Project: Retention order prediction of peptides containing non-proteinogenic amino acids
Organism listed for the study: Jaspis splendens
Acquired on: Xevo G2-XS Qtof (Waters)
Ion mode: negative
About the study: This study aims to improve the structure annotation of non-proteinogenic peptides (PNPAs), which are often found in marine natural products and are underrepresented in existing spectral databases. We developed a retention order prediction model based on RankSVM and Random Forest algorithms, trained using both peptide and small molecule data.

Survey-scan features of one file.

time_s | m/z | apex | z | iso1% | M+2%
244 | 329.033 | 2.3e3 | - | - | -
245 | 509.903 | 7.8e2 | - | - | -
245 | 447.096 | 2.2e3 | - | - | -
245 | 365.051 | 1.7e3 | - | - | -
245 | 351.063 | 1.2e3 | - | - | -
245 | 493.980 | 6.6e2 | 1 | 26 | -
246 | 167.036 | 2.6e3 | - | - | -
246 | 447.095 | 2.4e3 | - | - | -
247 | 116.931 | 6.9e2 | - | - | -
247 | 229.017 | 7.6e2 | - | - | -
247 | 351.063 | 6.9e2 | - | - | -
248 | 332.048 | 7.0e2 | - | - | -
249 | 461.112 | 9.1e3 | 1 | 22 | -
252 | 197.807 | 8.1e2 | - | - | -
252 | 195.812 | 8.5e2 | - | - | -
253 | 197.812 | 6.9e2 | - | - | -
254 | 197.806 | 8.8e2 | - | - | -
254 | 350.062 | 8.4e2 | - | - | -
255 | 195.810 | 7.1e2 | - | - | -
256 | 197.810 | 1.1e3 | - | - | -
256 | 349.064 | 1.8e3 | - | - | -
257 | 349.058 | 2.1e3 | - | - | -
258 | 331.048 | 6.7e2 | - | - | -
260 | 331.044 | 7.4e2 | 1 | 20 | -
260 | 197.809 | 1.0e3 | - | - | -
261 | 331.048 | 7.4e2 | - | - | -
261 | 347.172 | 9.2e2 | - | - | -
261 | 212.981 | 9.0e2 | - | - | -
261 | 195.031 | 2.4e3 | - | - | -
262 | 168.990 | 3.5e3 | - | - | -
262 | 319.898 | 7.4e2 | - | - | -
263 | 325.882 | 1.4e3 | 1 | 15 | -
263 | 197.809 | 2.0e3 | - | - | -
263 | 163.041 | 3.8e4 | 1 | 11 | -
263 | 119.050 | 3.4e3 | 1 | 11 | -
263 | 195.813 | 1.6e3 | - | - | -
263 | 199.806 | 9.2e2 | - | - | -
263 | 323.884 | 1.9e3 | 1 | 14 | -
265 | 325.878 | 7.2e2 | - | - | -
265 | 331.044 | 7.9e2 | - | - | -
265 | 197.808 | 1.3e3 | - | - | -
265 | 197.811 | 1.6e3 | - | - | -
265 | 195.027 | 7.0e2 | - | - | -
266 | 199.805 | 7.2e2 | - | - | -
267 | 168.990 | 1.0e3 | - | - | -
268 | 331.046 | 7.1e2 | - | - | -
269 | 431.100 | 8.7e2 | - | - | -
271 | 431.100 | 9.7e2 | - | - | -
273 | 331.057 | 7.4e2 | - | - | -
273 | 331.048 | 7.7e2 | - | - | -
277 | 331.046 | 9.4e2 | - | - | -
280 | 349.058 | 2.2e3 | - | - | -
282 | 197.809 | 1.6e3 | - | - | -
283 | 177.057 | 2.1e4 | 1 | 13 | 2
283 | 162.033 | 4.6e3 | - | - | -
283 | 195.811 | 1.4e3 | 1 | 6 | -
283 | 197.808 | 1.6e3 | - | - | -
284 | 331.050 | 8.1e2 | - | - | -
285 | 199.805 | 8.5e2 | - | - | -
287 | 431.104 | 7.5e2 | - | - | -
287 | 349.058 | 1.9e3 | - | - | -
287 | 195.809 | 1.2e3 | - | - | -
288 | 151.040 | 8.8e2 | - | - | -
290 | 361.062 | 6.6e2 | - | - | -
290 | 362.074 | 6.8e2 | - | - | -
291 | 364.077 | 3.8e3 | - | - | -
291 | 489.932 | 6.6e2 | - | - | -
291 | 379.068 | 1.3e3 | - | - | -
291 | 487.940 | 1.0e3 | - | - | -
292 | 523.911 | 8.7e2 | - | - | -
292 | 195.807 | 6.6e2 | - | - | -
292 | 331.048 | 2.3e4 | 1 | 17 | 5
292 | 363.074 | 2.0e4 | - | - | -
292 | 365.079 | 9.5e2 | - | - | -
292 | 525.913 | 8.7e2 | - | - | -
292 | 362.065 | 3.8e3 | - | - | -
292 | 727.158 | 2.9e3 | 1 | 34 | -
292 | 361.058 | 3.6e3 | - | - | -
292 | 365.074 | 9.4e2 | - | - | -
292 | 299.021 | 7.8e2 | - | - | -
292 | 333.056 | 9.0e2 | - | - | -
293 | 523.917 | 9.6e2 | - | - | -
294 | 523.914 | 7.8e2 | - | - | -
295 | 197.806 | 8.8e2 | - | - | -
297 | 195.811 | 1.0e3 | - | - | -
299 | 195.809 | 8.8e2 | - | - | -
302 | 116.930 | 6.7e2 | - | - | -
303 | 197.816 | 6.9e2 | - | - | -
305 | 195.814 | 9.0e2 | - | - | -
307 | 369.908 | 7.3e2 | - | - | -
307 | 195.812 | 1.8e3 | - | - | -
307 | 197.809 | 2.2e3 | - | - | -
308 | 369.908 | 1.1e3 | - | - | -
308 | 207.067 | 1.3e4 | 1 | 13 | -
308 | 199.809 | 7.0e2 | - | - | -
308 | 199.806 | 9.4e2 | - | - | -
308 | 367.909 | 1.1e3 | - | - | -
309 | 367.919 | 6.7e2 | - | - | -
311 | 199.803 | 7.0e2 | - | - | -
316 | 195.813 | 1.4e3 | - | - | -
316 | 636.007 | 1.0e3 | 1 | 30 | -
316 | 511.144 | 8.7e2 | - | - | -
316 | 415.911 | 1.6e3 | 1 | 16 | -
317 | 255.068 | 5.5e4 | 1 | 18 | 2
317 | 417.907 | 1.4e3 | - | - | -
317 | 199.806 | 8.1e2 | - | - | -
319 | 197.809 | 1.7e3 | - | - | -
322 | 300.031 | 8.1e2 | - | - | -
322 | 151.005 | 6.8e2 | - | - | -
323 | 169.015 | 3.5e3 | - | - | -
323 | 206.994 | 1.2e3 | - | - | -
323 | 178.999 | 2.9e3 | 1 | 10 | -
323 | 333.027 | 1.2e3 | - | - | -
323 | 153.020 | 8.3e2 | - | - | -
323 | 301.038 | 3.1e4 | 1 | 18 | -
323 | 318.036 | 9.7e2 | - | - | -
323 | 197.010 | 7.7e2 | - | - | -
323 | 299.033 | 1.0e3 | - | - | -
324 | 317.033 | 5.3e3 | - | - | -
324 | 299.022 | 2.8e3 | - | - | -
324 | 300.028 | 1.2e3 | - | - | -
324 | 603.085 | 1.5e3 | - | - | -
324 | 197.810 | 1.1e3 | - | - | -
325 | 303.042 | 1.1e3 | - | - | -
325 | 151.003 | 6.9e2 | - | - | -
325 | 333.030 | 8.6e2 | - | - | -
325 | 318.033 | 8.0e2 | - | - | -
326 | 333.026 | 7.4e2 | 1 | 29 | -
328 | 169.015 | 1.0e3 | - | - | -
328 | 169.013 | 1.1e3 | - | - | -
330 | 745.410 | 2.3e3 | - | - | -
330 | 746.403 | 1.0e3 | - | - | -
331 | 745.402 | 1.9e3 | - | - | -
331 | 197.810 | 1.3e3 | - | - | -
331 | 302.037 | 7.3e2 | - | - | -
332 | 195.812 | 1.1e3 | - | - | -
332 | 317.033 | 8.8e2 | - | - | -
332 | 197.807 | 1.2e3 | - | - | -
334 | 197.811 | 1.4e3 | - | - | -
335 | 317.035 | 7.1e2 | 1 | 34 | -
335 | 199.808 | 6.6e2 | - | - | -
339 | 195.812 | 1.1e3 | - | - | -
339 | 199.805 | 8.2e2 | - | - | -
340 | 197.809 | 1.3e3 | - | - | -
341 | 197.805 | 8.1e2 | - | - | -
347 | 173.117 | 7.4e2 | - | - | -
347 | 173.119 | 7.6e2 | 1 | 16 | -
348 | 197.809 | 2.2e3 | - | - | -
349 | 199.807 | 8.5e2 | - | - | -
349 | 299.020 | 7.1e2 | - | - | -
349 | 177.057 | 1.2e3 | - | - | -
350 | 195.807 | 7.6e2 | - | - | -
350 | 301.034 | 9.5e2 | - | - | -
351 | 195.811 | 1.4e3 | - | - | -
351 | 199.803 | 9.5e2 | - | - | -
355 | 197.813 | 8.2e2 | - | - | -
356 | 301.038 | 7.1e2 | - | - | -
358 | 771.416 | 8.7e2 | 1 | 52 | -
359 | 199.805 | 7.2e2 | - | - | -
359 | 771.418 | 7.2e2 | - | - | -
359 | 771.429 | 8.3e2 | - | - | -
362 | 197.812 | 1.1e3 | - | - | -
362 | 195.809 | 7.4e2 | - | - | -
364 | 195.812 | 1.2e3 | - | - | -
364 | 703.397 | 1.3e3 | - | - | -
365 | 199.806 | 7.5e2 | - | - | -
366 | 116.929 | 7.5e2 | - | - | -
367 | 199.811 | 7.1e2 | - | - | -
368 | 199.806 | 6.8e2 | - | - | -
368 | 195.808 | 8.3e2 | - | - | -
369 | 197.809 | 1.3e3 | - | - | -
371 | 116.929 | 8.1e2 | 1 | 13 | -
372 | 242.176 | 1.2e3 | 1 | 25 | 9
373 | 195.812 | 1.4e3 | - | - | -
373 | 242.179 | 1.2e3 | - | - | -
376 | 197.808 | 1.5e3 | - | - | -
376 | 199.805 | 6.7e2 | - | - | -
378 | 197.803 | 6.6e2 | - | - | -
382 | 269.083 | 2.6e3 | 1 | 17 | -
382 | 179.036 | 1.0e3 | 1 | 8 | -
382 | 227.071 | 1.0e3 | - | - | -
383 | 417.906 | 1.2e3 | - | - | -
384 | 135.008 | 7.2e2 | - | - | -
384 | 199.805 | 7.5e2 | - | - | -
384 | 195.812 | 1.3e3 | - | - | -
384 | 197.809 | 1.6e3 | - | - | -
384 | 636.013 | 7.2e2 | - | - | -
385 | 417.905 | 1.4e3 | - | - | -
385 | 269.081 | 1.1e3 | - | - | -
385 | 636.003 | 7.2e2 | - | - | -
386 | 257.073 | 2.5e3 | - | - | -
386 | 419.902 | 6.8e2 | - | - | -
387 | 269.084 | 8.7e2 | - | - | -
387 | 255.068 | 1.0e5 | 1 | 18 | -
387 | 135.009 | 1.9e3 | - | - | -
387 | 415.911 | 2.4e3 | - | - | -
387 | 638.010 | 6.6e2 | - | - | -
387 | 197.816 | 7.2e2 | - | - | -
388 | 417.909 | 1.9e3 | - | - | -
388 | 419.907 | 7.3e2 | - | - | -
